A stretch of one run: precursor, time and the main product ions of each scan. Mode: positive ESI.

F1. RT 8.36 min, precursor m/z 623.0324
<peaks>
269.9254/3.7
289.9317/4.2
331.9443/8.1
351.9514/5.8
393.9643/14.3
413.9716/8.5
415.9657/8.6
455.9834/13.8
457.9778/5.6
475.9899/16.5
477.9870/27.1
540.0040/72.4
541.0090/7.8
558.0154/23.1
623.0318/100.0
</peaks>

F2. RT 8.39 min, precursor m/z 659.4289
<peaks>
85.0004/4.9
285.1709/3.5
310.1801/4.3
323.1879/4.6
325.1302/6.1
325.2025/3.6
327.1448/4.1
327.1827/6.7
327.2196/6.9
337.1682/3.3
338.1726/3.9
339.1843/24.3
340.1880/8.9
341.2002/27.6
342.2048/7.4
343.1806/22.4
343.2115/17.0
344.1837/7.1
345.2310/3.8
355.1786/31.2
356.1822/9.8
357.1955/25.4
358.1983/5.1
359.2082/8.0
371.1747/64.7
372.1786/12.2
373.1878/14.7
375.2073/3.3
389.1840/11.9
516.5072/3.8
655.5703/4.0
656.4172/14.3
656.5710/28.6
657.4142/65.8
657.5767/8.0
659.4286/100.0
</peaks>

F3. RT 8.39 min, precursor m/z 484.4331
<peaks>
84.9995/43.6
86.0035/3.1
87.0041/1.6
95.0593/2.7
144.0801/4.7
147.0932/1.5
162.0916/1.4
425.3571/13.1
426.3551/3.3
468.4415/1.5
482.3456/1.7
484.4318/100.0
</peaks>

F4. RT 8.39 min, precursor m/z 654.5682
<peaks>
84.9993/18.6
109.0753/2.0
119.0601/1.7
121.0767/2.0
123.0928/2.0
133.0781/1.9
144.0798/2.3
153.1067/1.7
203.0905/1.7
203.1631/1.8
237.2072/2.3
239.2201/2.3
257.2322/3.0
283.1779/1.8
287.2264/3.0
295.1579/1.9
311.2105/1.7
313.1725/4.0
325.1289/1.8
331.1808/2.2
337.1677/1.9
338.1761/3.8
339.1847/8.9
339.2440/11.4
340.1902/2.0
340.2473/2.8
341.1968/5.2
343.1782/1.9
355.1784/13.1
356.1920/3.0
357.1998/2.9
371.1750/7.9
373.1912/2.6
398.3256/2.2
652.5441/2.5
654.5668/100.0
</peaks>

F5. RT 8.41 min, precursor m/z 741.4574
<peaks>
184.0548/98.5
185.0582/5.1
489.2421/15.6
490.2486/5.3
493.2729/10.6
741.4568/100.0
</peaks>

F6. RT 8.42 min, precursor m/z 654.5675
<peaks>
84.9995/12.8
95.0583/2.1
105.0436/2.3
109.0750/2.7
133.0780/2.3
144.0803/2.5
149.1116/2.1
157.0793/2.2
159.0968/2.4
161.0761/2.3
163.0550/2.3
203.1621/1.9
237.2072/2.5
239.2227/3.0
257.2325/2.4
269.1622/2.1
295.1555/1.9
297.1765/2.0
313.1678/1.9
315.1848/2.0
331.1810/2.2
337.1670/4.1
338.1761/8.5
339.1855/8.6
339.2440/12.6
340.2463/4.5
341.1992/7.6
343.1798/2.3
355.1805/21.7
356.1846/5.1
356.2101/3.1
357.1966/3.4
371.1752/4.2
398.3179/2.3
652.5543/2.3
654.5671/100.0
</peaks>

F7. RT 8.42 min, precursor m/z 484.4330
<peaks>
84.9995/58.0
95.0591/1.9
104.0801/1.7
109.0754/2.7
144.0788/12.2
145.0805/2.7
149.0751/1.9
184.0560/2.7
233.1710/1.8
323.3205/1.8
425.3566/11.9
426.3647/6.4
438.4251/2.7
468.4358/2.0
484.4325/100.0
</peaks>

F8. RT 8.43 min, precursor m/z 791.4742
<peaks>
104.0798/1.2
184.0551/28.5
185.0573/1.2
305.1983/1.2
338.3341/1.0
355.1827/0.9
467.2558/0.9
489.2424/23.6
490.2443/5.7
491.2519/1.5
543.2903/7.7
544.2942/2.9
545.2985/1.0
731.4998/2.0
788.6000/3.0
789.5209/1.7
789.5928/2.5
791.4739/100.0
</peaks>

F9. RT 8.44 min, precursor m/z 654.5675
<peaks>
81.0408/1.5
84.9996/16.1
93.0416/1.5
107.0597/1.8
131.0632/1.8
135.0939/1.9
144.0795/2.8
145.0793/1.9
147.0566/1.5
149.0738/2.1
219.1940/2.1
237.2070/2.9
239.2223/4.0
255.1454/1.6
257.1371/2.1
257.2332/2.2
269.1618/1.4
310.1805/2.4
313.1712/1.6
331.1794/1.5
337.1678/3.4
338.1770/7.6
339.1828/10.1
339.2430/13.4
340.1906/2.8
340.2497/3.0
341.2009/8.7
343.1792/1.7
353.1630/1.4
355.1799/13.9
356.1854/3.0
371.1707/3.1
398.3195/1.9
651.4169/1.6
652.5504/3.3
654.5674/100.0
</peaks>

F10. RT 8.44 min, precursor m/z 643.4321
<peaks>
109.0752/4.7
260.2193/4.1
262.2395/11.8
264.2556/26.4
265.2565/8.2
280.2517/13.7
325.2030/8.1
326.2130/4.1
338.1735/4.5
339.1829/16.0
341.1987/11.5
353.1651/4.7
355.1798/16.2
357.1959/65.8
358.1995/18.8
371.1748/7.7
373.1890/7.5
388.1962/25.6
389.1994/5.0
390.1985/5.7
498.4661/7.8
500.4772/12.4
502.4936/35.9
503.4989/9.4
516.4751/9.4
518.4920/13.4
519.4942/8.9
520.5055/36.9
521.5123/7.4
522.5199/9.9
640.4157/8.2
640.5189/6.8
640.5596/5.6
641.4180/71.0
641.5662/4.1
643.4333/100.0
</peaks>

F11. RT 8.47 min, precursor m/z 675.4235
<peaks>
175.0900/9.4
263.2441/8.9
299.1520/10.4
311.1560/9.6
311.1891/15.0
313.2015/10.5
315.1461/11.4
325.1319/23.3
325.1656/9.0
325.2069/15.8
327.2182/9.0
339.1835/45.9
340.1891/21.8
341.1990/48.2
343.1848/16.1
343.2151/19.9
344.2162/8.9
355.1784/49.1
356.1850/20.6
357.1958/28.4
358.2010/9.3
359.2110/11.4
369.1600/9.3
371.1766/36.1
372.1788/9.8
373.1919/27.2
375.2065/8.2
387.1714/17.2
389.1852/8.0
529.5122/12.7
530.5244/16.3
547.5342/13.5
617.3828/10.7
672.3981/49.4
673.4137/100.0
675.4274/91.0
</peaks>

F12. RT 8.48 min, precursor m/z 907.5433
<peaks>
104.0804/0.7
314.2660/0.6
651.2983/2.6
652.3047/1.2
659.3631/6.2
660.3658/1.7
661.3610/0.5
698.4231/0.7
745.4877/1.5
905.5923/0.7
907.5440/100.0
</peaks>

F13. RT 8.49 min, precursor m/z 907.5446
<peaks>
184.0541/1.1
313.2619/0.9
651.2990/3.1
652.3024/0.8
659.3640/7.4
660.3688/2.3
661.3707/0.7
745.4900/1.6
746.4962/0.6
907.5439/100.0
</peaks>

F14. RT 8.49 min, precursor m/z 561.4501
<peaks>
83.0567/3.3
91.0265/6.1
93.0427/3.7
105.0433/6.1
107.0594/3.0
109.0750/3.5
119.0608/4.9
121.0762/5.3
131.0617/4.7
133.0775/22.4
135.0936/6.4
145.0798/8.8
147.0953/14.3
148.0973/3.8
149.0742/3.9
157.0805/4.0
171.0964/5.9
187.1296/4.4
189.1463/3.1
203.1613/7.0
213.1479/25.5
214.1514/3.9
231.1591/26.9
232.1643/5.7
239.2219/4.0
257.2366/5.9
305.2010/21.4
306.2024/4.9
310.3007/4.9
313.2632/100.0
314.2672/20.1
439.2775/3.7
457.2879/5.7
543.4396/4.8
559.3929/5.6
</peaks>

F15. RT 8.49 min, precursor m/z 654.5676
<peaks>
84.9996/14.3
85.0723/1.4
99.0169/2.2
121.0754/2.0
135.0930/2.1
144.0798/4.3
145.0791/2.0
157.0300/1.6
175.0541/1.6
219.1949/2.2
237.2054/2.7
239.2211/3.2
241.1337/1.6
255.1247/2.0
257.1377/1.5
257.2339/3.3
268.1309/1.9
269.1624/2.3
311.2101/1.5
337.1662/3.3
338.1761/12.7
339.1833/10.3
339.2446/16.4
340.1833/2.0
340.2477/3.5
341.1984/8.5
353.1660/3.6
355.1798/7.3
356.1862/1.7
357.1935/3.2
371.1766/3.9
389.1864/1.5
398.3202/2.2
651.4289/2.1
652.5526/1.9
654.5673/100.0
</peaks>

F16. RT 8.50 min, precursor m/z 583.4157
<peaks>
93.0419/40.9
105.0433/39.7
107.0605/40.1
109.0751/41.5
119.0603/63.3
121.0761/84.9
131.0617/55.8
133.0774/71.9
135.0936/62.9
143.0632/38.1
145.0784/82.4
147.0953/72.0
149.1104/55.2
157.0801/61.1
159.0959/59.1
161.1115/75.5
163.1284/35.4
171.0977/53.2
173.1131/95.5
175.1285/48.8
183.0976/50.5
185.1138/61.4
195.0987/46.0
197.1143/36.5
199.1302/46.4
209.1150/49.3
213.1466/43.2
215.1634/39.2
223.1329/37.3
237.1477/32.1
241.1803/48.5
259.1911/51.0
275.1648/35.7
307.2158/100.0
333.2334/80.0
565.4248/38.8
</peaks>

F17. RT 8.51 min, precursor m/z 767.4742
<peaks>
135.0935/0.6
145.0790/0.6
161.1112/0.8
184.0549/19.1
185.0243/0.7
185.0582/0.8
307.2171/0.8
331.2173/0.6
333.2317/1.5
469.2734/1.0
491.2587/17.1
492.2620/4.4
493.2638/1.1
517.2742/11.0
518.2775/3.7
519.2834/0.8
765.5101/0.7
767.4733/100.0
</peaks>

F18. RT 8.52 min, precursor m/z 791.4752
<peaks>
84.9990/0.5
104.0807/1.4
124.9757/0.5
132.0783/0.9
161.1138/0.6
184.0545/14.3
185.0589/0.7
243.0700/1.2
333.2312/0.8
515.2596/15.3
516.2644/3.9
517.2739/13.5
518.2786/4.5
519.2823/0.8
731.5000/0.6
788.6068/2.1
789.5146/1.1
789.6064/2.2
791.4734/100.0
</peaks>

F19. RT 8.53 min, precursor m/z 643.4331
<peaks>
109.0756/2.5
147.0949/3.0
260.2242/3.5
262.2391/2.9
264.2554/8.9
280.2505/5.7
325.2029/4.0
326.2087/2.7
327.2178/4.6
334.3004/2.4
338.1742/4.5
339.1808/8.5
341.1981/5.2
343.2141/3.4
355.1803/9.3
356.1858/2.5
357.1945/9.4
371.1758/3.0
373.1928/3.0
498.4651/9.5
499.4643/3.1
500.4809/8.9
502.4940/11.7
503.4948/3.3
516.4732/11.8
517.4805/4.2
518.4941/4.8
519.4951/2.5
520.5053/12.5
521.5077/4.0
522.5200/4.2
625.4177/3.0
640.4113/4.2
640.5551/3.7
641.4177/24.7
643.4327/100.0
</peaks>

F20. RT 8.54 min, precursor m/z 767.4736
<peaks>
91.0109/0.6
95.0583/0.5
119.0611/0.6
121.0772/1.0
133.0782/0.7
135.0943/1.0
145.0797/0.6
147.0947/0.6
149.1120/0.6
159.0960/0.7
161.1119/0.9
173.1125/0.7
175.1281/0.6
184.0546/13.8
185.0242/0.7
185.0587/0.7
241.1818/0.8
243.0694/0.8
259.1920/0.5
307.2153/1.1
331.2172/1.0
333.2337/2.6
334.2395/0.8
469.2763/0.8
491.2583/17.0
492.2622/5.2
493.2632/1.0
495.2952/0.6
517.2747/12.8
518.2783/4.1
519.2822/0.7
765.5208/0.5
767.4731/100.0
</peaks>

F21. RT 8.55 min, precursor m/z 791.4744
<peaks>
91.0107/0.5
104.0799/1.9
132.0793/0.6
184.0545/14.9
185.0229/0.6
243.0704/2.5
334.2373/0.7
495.2917/0.5
515.2595/14.6
516.2648/4.9
517.2746/14.9
518.2793/4.7
519.2797/1.3
731.4969/0.6
788.6028/2.1
789.5191/1.3
789.6085/1.6
791.4738/100.0
</peaks>

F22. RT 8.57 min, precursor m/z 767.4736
<peaks>
184.0549/100.0
185.0589/4.7
333.2326/3.3
491.2579/15.2
492.2599/4.0
517.2734/10.5
518.2791/3.2
767.4738/88.3
</peaks>

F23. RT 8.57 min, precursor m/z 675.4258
<peaks>
161.0743/7.1
163.0532/7.2
175.0884/7.4
231.1205/5.7
232.1281/20.4
233.1344/3.4
249.1315/4.3
317.2019/4.2
327.1842/7.5
339.1839/9.2
340.1913/13.7
341.2002/11.0
343.1788/10.5
353.1618/4.3
355.1794/100.0
356.1835/24.3
357.1929/9.2
359.2113/3.5
371.1751/17.5
372.1815/5.6
373.1875/8.4
387.1682/5.3
389.1824/3.2
449.2612/30.5
450.2633/6.9
503.3094/5.5
529.5182/5.2
547.5222/6.2
548.5306/4.2
657.4120/7.0
658.4210/5.6
659.4276/4.1
672.4072/5.5
673.4091/16.1
673.4481/13.2
675.4296/29.2
</peaks>

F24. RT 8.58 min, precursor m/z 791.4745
<peaks>
104.0803/12.7
132.0794/8.9
184.0549/100.0
338.3322/6.7
428.3665/5.3
515.2574/14.5
516.2607/4.5
517.2739/13.5
731.5017/7.6
772.5720/4.6
788.6021/18.7
789.5168/9.5
789.5497/9.1
789.6033/14.1
791.4752/95.1
</peaks>

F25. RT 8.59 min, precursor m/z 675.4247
<peaks>
151.0511/6.9
161.0735/9.0
163.0535/7.7
175.0896/12.8
189.1089/4.8
231.1189/7.5
232.1283/21.5
233.1309/6.3
297.1744/4.2
299.1876/4.9
317.2006/8.7
325.2060/5.6
327.1860/7.4
339.1833/15.1
340.1919/28.5
341.1982/16.9
343.1781/12.7
343.2165/6.2
344.1809/4.4
355.1798/100.0
356.1845/26.4
357.1961/13.9
359.2134/4.8
369.1677/4.3
371.1747/21.7
373.1913/4.7
449.2596/24.3
450.2657/8.0
529.5159/8.2
530.5278/5.8
547.5219/6.2
548.5392/5.0
657.4157/7.9
672.4395/5.8
673.4390/19.3
675.4265/28.5
</peaks>

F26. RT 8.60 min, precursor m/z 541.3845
<peaks>
147.0957/4.0
231.0837/6.8
244.1677/3.3
282.2648/3.5
285.2320/4.0
286.2270/26.9
304.2383/11.3
343.2164/6.6
397.2615/3.0
411.2825/7.9
413.2566/5.8
439.2779/100.0
440.2808/47.9
441.2867/6.2
481.3219/4.2
508.3839/3.4
523.3745/9.7
524.3818/4.9
539.2838/12.8
539.3665/15.6
541.3854/21.3
</peaks>

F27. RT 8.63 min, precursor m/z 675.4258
<peaks>
161.0762/13.7
161.1122/11.3
203.0880/16.3
232.1311/18.3
262.2405/14.8
263.2445/15.8
301.1640/29.8
308.2831/19.3
311.1840/12.6
317.1995/23.3
325.2024/17.1
327.1857/19.4
333.1980/12.9
339.1840/60.7
340.1906/43.8
341.1981/49.4
343.1813/13.7
343.2138/17.9
355.1795/84.7
356.1828/36.0
357.1967/40.5
359.2105/12.3
371.1753/39.8
372.1795/12.9
373.1914/29.2
389.1859/14.7
449.2599/14.6
507.2720/15.1
529.5132/27.2
530.5223/20.2
547.5236/19.4
548.5353/24.9
617.4897/11.3
672.4340/37.9
672.4882/18.4
673.4424/100.0
</peaks>

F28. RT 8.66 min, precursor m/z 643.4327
<peaks>
95.0593/2.0
135.0931/2.1
262.2392/6.4
264.2544/13.9
280.2512/6.6
281.2557/1.9
325.2043/4.4
327.2199/3.4
339.1840/15.9
340.1887/3.4
341.1999/10.2
343.2158/2.4
355.1801/10.1
356.1859/4.0
357.1952/7.1
359.2058/2.7
373.1944/2.0
375.2079/1.9
383.3555/2.0
498.4705/2.2
500.4798/9.4
501.4830/4.7
502.4933/18.1
503.4987/5.5
516.4748/3.6
518.4900/11.6
519.4960/3.5
520.5062/18.1
521.5132/3.9
522.5210/6.3
640.4154/3.0
640.5185/5.8
640.5624/3.5
641.4218/20.6
641.5211/3.4
643.4341/100.0
</peaks>

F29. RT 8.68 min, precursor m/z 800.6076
<peaks>
86.0675/0.8
104.0806/17.7
105.0842/1.4
132.0785/8.0
133.0812/0.7
178.0879/1.8
184.0549/9.6
185.0586/1.2
309.2325/0.7
472.3594/0.7
544.3604/0.9
800.6077/100.0
</peaks>

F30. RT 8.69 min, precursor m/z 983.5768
<peaks>
81.0034/1.2
177.0715/1.3
184.0551/1.4
249.0947/1.2
295.1622/1.4
299.1902/2.7
317.1984/1.7
323.1928/1.3
331.1803/1.3
337.1634/1.4
355.1863/1.5
356.1796/1.8
357.1547/1.5
371.1698/2.2
373.1935/1.2
375.1774/1.2
375.2384/1.3
430.2614/1.3
643.4236/1.3
643.4616/1.3
655.3368/4.4
656.3306/1.4
668.6116/1.6
671.3932/2.6
675.3875/1.8
731.3628/7.3
732.3700/2.4
793.4973/2.6
794.4887/1.7
821.5161/1.8
979.6151/1.7
980.6348/2.4
980.6987/1.9
980.7646/1.4
981.6072/3.2
983.5768/100.0
</peaks>

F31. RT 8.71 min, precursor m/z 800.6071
<peaks>
104.0806/14.8
105.0830/0.7
132.0788/7.0
133.0823/0.7
178.0883/1.6
184.0545/7.6
185.0578/0.8
472.3597/0.8
544.3644/0.7
797.5085/0.5
800.6070/100.0
</peaks>

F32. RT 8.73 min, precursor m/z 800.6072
<peaks>
86.0671/0.6
104.0805/15.9
105.0840/1.0
132.0786/6.9
133.0812/0.7
178.0883/1.6
184.0548/8.1
185.0582/0.7
472.3588/0.8
544.3605/0.8
798.6316/0.6
800.6072/100.0
</peaks>

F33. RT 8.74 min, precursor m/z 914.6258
<peaks>
81.0403/9.2
95.0579/8.1
104.0811/8.9
123.0928/7.9
179.1604/23.1
245.2123/10.5
257.2127/94.6
258.2176/23.2
263.2229/7.9
274.2406/43.8
275.2263/37.5
280.2515/88.9
281.2547/20.0
292.2514/14.3
340.2773/8.0
376.3133/40.5
377.3165/12.2
394.3250/60.5
395.3267/18.0
536.4800/34.0
537.4849/15.8
554.4912/100.0
555.4944/43.3
556.5067/22.2
572.5024/87.3
573.5053/43.0
734.5579/34.8
735.5637/18.2
743.4755/9.8
896.6162/27.8
897.6174/14.2
898.6191/8.3
910.5623/11.2
910.7217/13.4
911.5712/17.8
911.7238/21.8
</peaks>

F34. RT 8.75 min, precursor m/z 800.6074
<peaks>
86.0670/0.7
104.0807/20.5
105.0842/1.0
132.0788/8.6
133.0826/0.8
178.0882/1.7
184.0544/8.2
185.0575/0.8
472.3609/1.1
544.3603/0.8
800.6073/100.0
</peaks>

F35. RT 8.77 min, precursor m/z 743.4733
<peaks>
184.0547/51.7
185.0582/2.0
309.2332/2.0
313.2637/2.8
428.3676/1.8
491.2587/12.2
492.2623/3.1
493.2729/11.0
494.2759/4.6
495.2853/2.2
561.4505/2.0
741.4775/1.6
741.5742/1.7
743.4728/100.0
</peaks>

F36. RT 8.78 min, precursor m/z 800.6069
<peaks>
86.0681/0.9
104.0806/17.8
105.0839/1.0
132.0785/8.0
178.0894/1.5
184.0550/8.7
185.0584/0.6
472.3629/1.0
544.3608/0.8
797.6235/0.5
800.6072/100.0
</peaks>

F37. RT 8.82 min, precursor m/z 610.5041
<peaks>
69.0397/2.0
81.0398/1.7
84.9994/9.5
93.0415/1.8
95.0579/8.3
107.0619/1.8
109.0750/3.0
119.0620/2.5
121.0771/2.2
131.0624/1.6
133.0782/1.7
135.0934/3.1
144.0794/5.6
149.1088/2.1
151.1267/13.0
159.0969/2.1
161.1091/2.2
165.1431/1.9
171.0446/1.8
175.1297/6.6
193.1400/4.0
194.1441/1.5
239.2225/3.0
257.2352/4.9
295.1798/15.7
296.1803/1.8
339.1848/2.5
354.2539/1.6
355.1801/7.5
356.1860/1.5
357.1974/2.6
607.3973/6.5
608.4008/3.6
608.4984/1.5
608.6731/2.1
610.5034/100.0
</peaks>

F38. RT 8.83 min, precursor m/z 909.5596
<peaks>
104.0798/1.0
132.0794/0.6
184.0551/0.8
313.2655/0.8
343.1782/1.0
653.3142/1.9
654.3174/0.9
659.3624/4.8
660.3652/1.9
661.3683/0.6
747.5032/1.2
907.5994/0.5
909.5598/100.0
</peaks>

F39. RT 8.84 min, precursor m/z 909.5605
<peaks>
184.0539/0.6
313.2636/0.8
314.2643/0.6
347.0861/0.6
653.3153/2.6
654.3145/0.9
659.3634/6.2
660.3632/1.7
661.3641/0.5
747.5040/1.4
748.5126/0.7
909.5598/100.0
</peaks>

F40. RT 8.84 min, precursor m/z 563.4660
<peaks>
85.0720/3.0
93.0421/4.1
95.0578/4.1
107.0588/3.1
109.0753/4.7
121.0771/4.9
123.0924/4.3
131.0620/4.3
135.0935/11.5
145.0799/3.0
147.0945/4.3
149.1104/12.7
159.0966/5.4
173.1116/3.8
205.1782/4.6
215.1626/18.1
216.1666/3.8
233.1742/17.2
234.1792/3.5
239.2221/5.1
257.2351/4.8
282.2662/3.4
307.2164/22.0
308.2201/3.2
310.3016/3.0
313.2640/100.0
314.2673/19.5
315.2717/3.6
545.4550/4.5
</peaks>

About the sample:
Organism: Sarcophyton glaucum
MS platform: maXis
Preparation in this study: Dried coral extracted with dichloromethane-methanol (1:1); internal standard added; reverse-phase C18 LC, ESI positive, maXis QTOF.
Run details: latitude and longitude as deposited: 7.83 N, 134.52 E; material: soft coral tissue, dried; extract: dichloromethane-methanol (1:1); method: C18 reverse phase, ESI positive, maXis; genotype: clade D
Study: Sarcophyton coral samples from Palau
Tags: coral
Repository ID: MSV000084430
